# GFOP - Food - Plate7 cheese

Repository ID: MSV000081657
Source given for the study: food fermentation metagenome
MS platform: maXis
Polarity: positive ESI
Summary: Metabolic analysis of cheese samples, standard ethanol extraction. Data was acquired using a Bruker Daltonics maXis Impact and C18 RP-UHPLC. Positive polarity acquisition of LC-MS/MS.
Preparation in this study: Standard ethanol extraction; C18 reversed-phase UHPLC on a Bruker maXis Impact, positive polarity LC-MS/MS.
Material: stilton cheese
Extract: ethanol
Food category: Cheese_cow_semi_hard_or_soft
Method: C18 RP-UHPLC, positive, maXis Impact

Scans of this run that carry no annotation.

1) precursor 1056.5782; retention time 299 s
169.1331 4.66, 197.1287 4.79, 201.1241 2.61, 217.1316 2.37, 245.1267 2.40, 263.1377 21.51, 264.1409 3.28, 296.1942 3.46, 300.1916 2.19, 360.1929 100.00, 361.1950 21.06, 362.1999 3.33, 395.2682 2.62, 409.2477 2.79, 459.2613 2.99, 537.3026 2.99, 620.3481 3.46, 638.3547 9.12, 639.3493 3.18, 761.7367 2.43, 762.0875 3.30, 834.4666 2.31, 887.9651 2.74, 888.4692 3.25, 933.5442 3.45, 934.5334 3.23, 1032.6101 6.59, 1033.6178 4.59

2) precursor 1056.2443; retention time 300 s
169.1342 4.67, 197.1283 11.46, 201.1252 6.82, 263.1391 24.68, 264.1404 3.15, 296.1983 10.93, 300.1924 6.78, 308.1970 3.22, 340.1621 4.37, 342.1824 3.06, 360.1925 100.00, 361.1930 21.35, 362.1942 4.88, 395.2655 5.67, 409.2463 4.57, 496.3165 3.91, 537.2999 6.43, 638.3547 10.69, 639.3530 3.48, 714.8796 5.98, 761.7438 6.32, 762.0785 7.18, 762.4127 5.46, 762.7438 3.05, 834.4697 3.87, 933.5389 3.89, 1032.6071 9.77, 1033.6029 4.70

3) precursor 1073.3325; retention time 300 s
136.0767 8.14, 197.1281 18.23, 217.1348 8.37, 234.1215 9.20, 251.1472 12.52, 263.1415 27.08, 296.1971 20.42, 340.1597 9.56, 360.1904 100.00, 361.1947 25.37, 362.1980 10.27, 395.2636 8.73, 496.7503 8.61, 553.2985 9.80, 562.2985 9.92, 583.3269 9.32, 611.8265 14.31, 638.3507 20.07, 693.3605 9.14, 700.8572 7.90, 714.8825 49.34, 715.3857 35.74, 715.8792 13.00, 762.4058 7.78, 834.4637 9.09, 933.5506 10.21, 1032.6158 12.71, 1033.6145 11.70

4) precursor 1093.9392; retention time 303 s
169.1329 1.93, 197.1275 2.99, 213.1609 2.05, 263.1383 16.92, 264.1423 3.46, 296.1982 3.34, 326.2077 4.31, 340.1620 1.66, 360.1915 100.00, 361.1952 22.60, 362.1974 2.79, 376.2234 1.51, 395.2661 1.67, 409.2446 2.35, 453.2479 1.71, 459.2605 4.72, 537.3026 2.29, 620.3423 2.24, 638.3503 4.98, 639.3525 1.65, 834.4719 1.89, 933.5421 3.07, 934.5476 1.49, 944.5077 2.58, 945.0114 2.66, 1032.6093 6.48, 1033.6100 3.36, 1034.6127 1.58

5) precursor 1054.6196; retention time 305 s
136.0751 39.14, 181.0964 12.52, 199.1796 25.00, 211.1450 11.69, 227.1750 40.65, 231.1694 13.20, 258.1077 19.23, 292.1287 51.71, 390.2391 22.44, 405.2154 22.94, 407.2616 14.32, 421.1724 44.92, 422.1745 11.44, 428.2125 21.35, 441.3083 37.04, 518.2975 29.79, 534.2568 19.71, 619.3447 13.17, 647.3416 78.42, 648.3420 28.59, 730.9530 12.32, 843.4572 15.36, 907.4907 12.59, 939.0363 17.83, 939.5417 20.58, 956.5492 21.50, 996.0779 12.05, 1054.6207 100.00

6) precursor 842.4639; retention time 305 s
136.0731 7.17, 169.1343 6.81, 173.1281 15.78, 197.1279 10.15, 201.1234 27.12, 217.1316 4.13, 226.1179 4.56, 263.1389 45.43, 264.1414 8.24, 296.1974 5.46, 298.1776 3.62, 300.1906 27.00, 301.1926 4.35, 308.1979 5.34, 340.1619 12.24, 360.1911 100.00, 361.1934 20.68, 409.2411 7.09, 453.2446 4.27, 463.2494 4.50, 537.3053 6.73, 620.3419 4.43, 638.3523 10.17, 639.3563 3.68, 700.3563 3.67, 757.4048 4.80, 816.4370 3.67, 834.4710 3.95

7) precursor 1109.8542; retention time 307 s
169.1327 11.47, 197.1270 18.10, 201.1231 16.19, 226.1195 9.50, 296.1972 21.08, 300.1924 26.59, 301.1941 7.29, 308.1947 9.02, 340.1636 16.42, 360.1913 10.82, 395.2659 10.22, 453.2462 17.02, 455.2687 10.70, 463.2576 9.48, 537.3030 7.34, 583.3297 7.86, 620.3418 7.63, 638.3472 21.77, 714.8815 100.00, 715.3831 79.59, 715.8851 34.06, 716.3843 10.87, 834.4760 9.08, 846.4374 13.34, 933.5406 10.75, 988.5211 9.93, 1032.6084 14.69, 1033.6158 10.53

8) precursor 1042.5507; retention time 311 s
86.0962 1.99, 120.0806 5.68, 126.0549 1.96, 136.0742 2.78, 169.1337 2.12, 183.1481 3.07, 187.1450 2.96, 197.1291 4.84, 215.1411 5.43, 231.1737 3.49, 244.1285 23.41, 245.1330 3.02, 292.1284 2.94, 296.1593 3.38, 310.2119 3.52, 341.1815 100.00, 342.1842 18.38, 343.1891 3.16, 360.1904 2.01, 367.2315 3.61, 395.2279 5.09, 421.1699 2.59, 441.3063 2.60, 488.2512 6.41, 526.2712 6.03, 623.3867 1.66, 673.3401 4.03, 730.9543 2.10

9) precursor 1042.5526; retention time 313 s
120.0808 4.97, 169.1339 4.37, 195.1129 3.07, 215.1393 4.16, 244.1290 23.95, 245.1276 5.63, 263.1376 9.79, 296.1598 3.25, 296.1963 4.16, 300.1921 3.19, 310.2144 3.53, 340.1613 5.15, 341.1815 100.00, 342.1847 16.74, 360.1915 53.37, 361.1979 12.05, 365.2169 2.86, 395.2299 6.02, 488.2485 7.36, 526.2742 4.81, 583.3243 3.21, 638.3506 3.85, 673.3362 4.15, 868.4637 3.26, 871.4749 3.23, 933.5330 2.89, 1032.6091 6.23, 1033.6222 3.23

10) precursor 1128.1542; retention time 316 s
136.0761 11.38, 211.1436 16.14, 233.1640 24.57, 249.1590 10.47, 258.1073 21.83, 261.1593 72.90, 262.1619 13.79, 277.1553 13.20, 292.1282 27.47, 360.1930 34.18, 374.2429 62.06, 375.2468 15.89, 405.2151 21.74, 421.1719 28.49, 441.3067 44.48, 442.3123 13.57, 501.2345 10.75, 509.3121 14.64, 537.3047 19.43, 665.3616 24.62, 766.4149 11.08, 794.4059 66.85, 795.4136 28.44, 1013.0761 14.34, 1069.1111 11.81, 1094.6705 14.48, 1103.6144 11.68, 1128.1565 100.00

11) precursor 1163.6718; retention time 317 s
211.1434 8.65, 219.1127 42.33, 292.1299 8.44, 332.1969 100.00, 333.2007 20.01, 360.1921 36.06, 361.1935 11.50, 405.2130 10.00, 417.2865 8.22, 421.1719 13.45, 441.3065 37.30, 445.2815 59.18, 446.2845 14.93, 534.2579 10.76, 580.3469 13.53, 608.3431 27.03, 609.3456 11.11, 736.4014 22.56, 737.3997 8.31, 865.4443 51.32, 866.4483 25.34, 867.4523 8.56, 898.5518 9.05, 1048.5951 11.74, 1094.6703 8.50, 1151.6947 24.69, 1152.6952 17.55, 1163.6718 75.34

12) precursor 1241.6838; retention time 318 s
441.3074 64.58, 649.3228 52.20, 649.8229 34.81, 722.8551 33.55, 730.9531 63.56, 731.4545 48.53, 734.3757 52.79, 734.8762 41.43, 779.3980 31.11, 807.9081 55.47, 808.4110 46.11, 864.4515 68.27, 864.9519 62.59, 865.4516 35.74, 920.9926 53.32, 921.4944 52.41, 921.9937 30.04, 1002.5226 28.14, 1003.0261 27.09, 1067.0540 27.42, 1094.6735 36.76, 1131.0725 74.92, 1131.5756 79.53, 1132.0769 51.34, 1132.5802 28.00, 1151.6945 70.26, 1152.6987 41.64, 1241.6837 100.00

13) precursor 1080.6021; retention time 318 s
197.1281 3.33, 226.1181 2.77, 263.1385 18.27, 264.1416 3.20, 296.1966 4.13, 340.1613 8.00, 360.1920 100.00, 361.1949 21.89, 362.1982 3.07, 395.2661 2.64, 409.2450 2.78, 453.2452 4.23, 459.2630 5.39, 609.3397 2.52, 620.3433 3.95, 638.3525 6.93, 639.3531 2.52, 834.4738 2.45, 864.4598 3.09, 924.5089 3.78, 925.0065 4.70, 925.5085 2.75, 933.5421 4.82, 934.5419 2.74, 984.5573 4.03, 1032.6111 14.09, 1033.6117 7.87, 1034.6143 2.89

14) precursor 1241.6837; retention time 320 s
441.3070 89.26, 613.8011 35.21, 649.3226 74.17, 649.8262 50.00, 722.8546 42.46, 723.3585 37.82, 730.9528 80.47, 731.4536 65.43, 734.3755 76.22, 734.8753 56.35, 779.3989 45.75, 779.8994 35.84, 807.9069 77.25, 808.4099 57.81, 864.4498 91.60, 864.9510 80.71, 865.4544 50.10, 920.9917 68.90, 921.4951 77.25, 921.9939 34.57, 1002.5228 34.74, 1094.6705 46.63, 1131.0747 83.35, 1131.5750 100.00, 1132.0757 57.47, 1151.6946 92.38, 1152.6995 62.45, 1241.6810 93.65

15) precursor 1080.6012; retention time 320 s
197.1286 3.16, 263.1385 15.92, 264.1396 2.49, 296.1972 4.49, 312.1674 3.19, 340.1618 6.54, 360.1918 100.00, 361.1955 19.35, 362.1977 3.28, 365.2194 2.63, 395.2670 2.51, 409.2438 3.16, 453.2485 4.06, 459.2608 3.74, 609.3389 2.54, 620.3427 4.69, 638.3482 7.69, 834.4792 3.04, 864.4487 2.24, 924.5024 2.94, 925.0070 3.13, 925.5037 2.46, 933.5388 5.28, 984.5551 3.37, 985.5626 2.38, 1032.6099 10.81, 1033.6089 6.08, 1034.6125 2.40

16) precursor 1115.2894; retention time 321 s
197.1281 3.58, 201.1235 3.70, 263.1390 18.92, 264.1419 4.63, 296.1969 4.84, 300.1919 7.18, 340.1603 7.39, 360.1914 100.00, 361.1943 23.83, 362.1954 3.96, 365.2184 3.08, 395.2667 3.20, 453.2468 4.85, 459.2604 4.49, 463.2571 3.86, 475.2196 3.61, 609.3420 2.90, 638.3492 6.01, 639.3560 2.77, 640.3616 3.94, 707.3848 5.57, 707.8930 2.75, 708.3885 2.80, 933.5422 4.06, 968.0220 3.69, 968.5255 4.12, 1032.6099 9.72, 1033.6145 6.21

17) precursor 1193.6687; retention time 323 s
226.1160 28.93, 227.1035 27.20, 242.1498 14.73, 244.1267 17.24, 340.1607 30.62, 342.1800 22.35, 360.1996 11.91, 395.2676 12.72, 427.2750 15.33, 453.2438 20.83, 455.2658 46.12, 555.3314 10.93, 583.3246 100.00, 584.3278 31.37, 601.3352 12.72, 620.3409 18.21, 638.3508 31.27, 682.3943 11.80, 698.3870 86.08, 699.3903 43.12, 700.3973 11.25, 864.4666 11.04, 924.5060 23.82, 925.0114 25.29, 933.5407 10.88, 984.5593 16.15, 1032.6060 53.12, 1033.6061 25.39

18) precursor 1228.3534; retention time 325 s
226.1178 37.84, 227.1026 28.39, 244.1275 22.96, 245.1284 12.14, 296.1951 14.73, 300.1925 24.71, 340.1638 35.33, 341.1807 26.12, 342.1809 18.14, 360.1926 40.16, 409.2454 12.28, 453.2460 18.29, 455.2684 28.25, 537.3032 11.90, 583.3259 100.00, 584.3278 29.20, 638.3500 20.21, 639.3529 14.98, 698.3870 85.45, 699.3886 33.01, 700.3932 12.56, 707.3810 13.42, 876.4869 20.97, 876.9967 19.79, 968.0233 20.21, 968.5276 24.51, 1032.6062 36.57, 1033.6134 15.69

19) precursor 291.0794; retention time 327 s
70.9933 2.59, 98.0063 4.35, 120.0443 16.63, 121.0283 6.85, 126.0369 16.75, 131.0481 9.18, 136.0160 3.35, 148.0745 26.39, 153.0478 8.45, 154.0313 100.00, 155.0345 10.30, 156.0257 4.24, 171.0576 4.53, 172.0444 6.41, 176.0701 40.06, 177.0732 5.80, 291.0796 8.36

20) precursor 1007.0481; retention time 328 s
150.0576 20.97, 199.1077 24.01, 201.1230 37.01, 226.1184 17.53, 227.1027 57.23, 249.1260 28.76, 296.1946 16.10, 300.1917 59.47, 326.1724 51.90, 340.1607 41.77, 342.1809 24.45, 365.2174 17.00, 453.2440 31.15, 455.2643 29.66, 463.2561 23.13, 475.2224 100.00, 476.2260 33.03, 583.3229 84.18, 584.3267 31.62, 609.3395 17.74, 638.3521 33.94, 707.3718 17.68, 809.4192 16.33, 864.4592 14.32, 908.4828 23.16, 933.5356 25.66, 968.0233 16.75, 968.5189 18.70

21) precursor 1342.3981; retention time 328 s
227.1021 24.91, 300.1915 10.34, 308.1974 6.85, 326.1710 30.37, 340.1611 9.06, 342.1796 6.52, 409.2437 8.56, 453.2434 6.67, 455.2663 13.77, 463.2572 6.97, 475.2215 100.00, 476.2246 20.78, 477.2232 7.81, 537.3028 7.95, 583.3232 65.09, 584.3256 22.14, 603.2797 8.22, 638.3513 22.56, 639.3537 7.42, 707.3742 9.40, 968.0211 9.10, 968.5261 7.87, 1032.6116 25.02, 1033.6105 12.55, 1057.5397 38.45, 1058.5435 21.94, 1059.5439 8.53, 1071.5873 9.52

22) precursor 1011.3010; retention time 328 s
197.1273 16.38, 199.1083 21.78, 201.1228 50.44, 226.1185 31.45, 227.1025 82.91, 249.1275 30.86, 298.1771 16.38, 300.1903 70.85, 326.1737 49.41, 340.1609 59.67, 342.1749 20.32, 365.2185 24.40, 409.2418 15.47, 453.2498 37.77, 455.2598 26.83, 463.2572 39.21, 472.2930 16.19, 475.2227 100.00, 476.2241 33.35, 537.2975 18.95, 555.3379 19.67, 583.3236 86.87, 584.3255 35.25, 609.3356 18.42, 638.3549 41.46, 707.3740 17.57, 865.4764 17.10, 908.4785 18.42

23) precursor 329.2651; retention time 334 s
91.0535 10.30, 103.0542 10.98, 121.0642 67.89, 130.0878 5.73, 149.0581 19.03, 150.0534 9.00, 209.2020 100.00, 210.2023 9.34

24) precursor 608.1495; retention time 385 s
126.0380 3.00, 160.0415 16.17, 176.0701 11.46, 186.0588 12.85, 201.0524 4.68, 207.0577 5.62, 244.1042 3.67, 247.0592 17.75, 248.0573 2.90, 249.0556 3.18, 332.0881 11.11, 333.0938 3.00, 362.1002 100.00, 363.0580 3.25, 363.1030 16.70, 364.0985 12.61, 608.1458 6.08

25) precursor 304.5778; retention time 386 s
100.0221 11.49, 102.0563 5.49, 104.0530 7.27, 114.0377 15.19, 120.0431 5.94, 121.0264 8.01, 125.0725 10.64, 126.0366 14.94, 133.0308 6.39, 141.0489 8.06, 142.0313 9.28, 148.0750 30.83, 150.0572 9.14, 158.0650 6.34, 160.0426 100.00, 161.0439 5.88, 162.0406 5.91, 167.0631 10.16, 170.0074 4.95, 176.0705 75.59, 177.0719 7.61, 186.0592 19.82, 187.0352 5.35, 187.0602 5.21, 207.0573 27.44, 208.0595 5.57, 244.1079 15.48, 302.3031 12.76

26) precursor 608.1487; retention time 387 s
114.0379 1.47, 142.0668 3.43, 150.0585 2.25, 160.0423 17.25, 161.0393 2.19, 176.0706 13.34, 177.0686 1.81, 186.0579 9.09, 187.0325 1.41, 187.0623 1.43, 188.0483 1.26, 201.0507 4.04, 207.0579 5.24, 225.0506 2.35, 241.0800 2.02, 247.0557 21.19, 248.0367 1.38, 248.0574 3.36, 249.0604 2.80, 290.0934 1.52, 332.0868 8.34, 333.0894 2.12, 362.0994 100.00, 363.1009 23.12, 364.0984 8.11, 373.2241 1.28, 459.1034 1.74, 608.1475 8.42

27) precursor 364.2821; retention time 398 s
93.0702 3.14, 121.0642 100.00, 122.0684 10.21, 138.0903 14.49, 247.1232 4.29, 265.1344 3.22, 346.2752 30.42, 347.2776 6.65

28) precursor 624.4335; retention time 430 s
72.0817 1.27, 86.0965 1.25, 185.1273 1.55, 185.1656 1.15, 189.1240 1.70, 213.1597 1.22, 224.1641 2.09, 295.2383 2.58, 323.2333 6.48, 324.2356 1.49, 331.9519 1.26, 341.2433 3.73, 351.9605 1.06, 393.9695 2.83, 412.2799 1.11, 413.9775 1.94, 415.9737 1.74, 436.3183 3.36, 454.3296 1.96, 455.9848 2.09, 475.9930 2.60, 477.9910 4.50, 525.3668 1.86, 540.0056 11.60, 541.0099 1.46, 558.0149 4.21, 622.0288 100.00, 624.4352 1.34

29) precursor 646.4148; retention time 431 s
337.0999 0.55, 430.3077 0.97, 476.3104 2.14, 501.3417 1.26, 506.2654 0.67, 547.3466 17.37, 548.3492 6.39, 549.3434 0.90, 646.4147 100.00

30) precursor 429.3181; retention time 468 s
120.0798 12.04, 144.0659 5.20, 161.0917 5.45, 166.0834 5.20, 373.2294 8.75, 429.3176 100.00
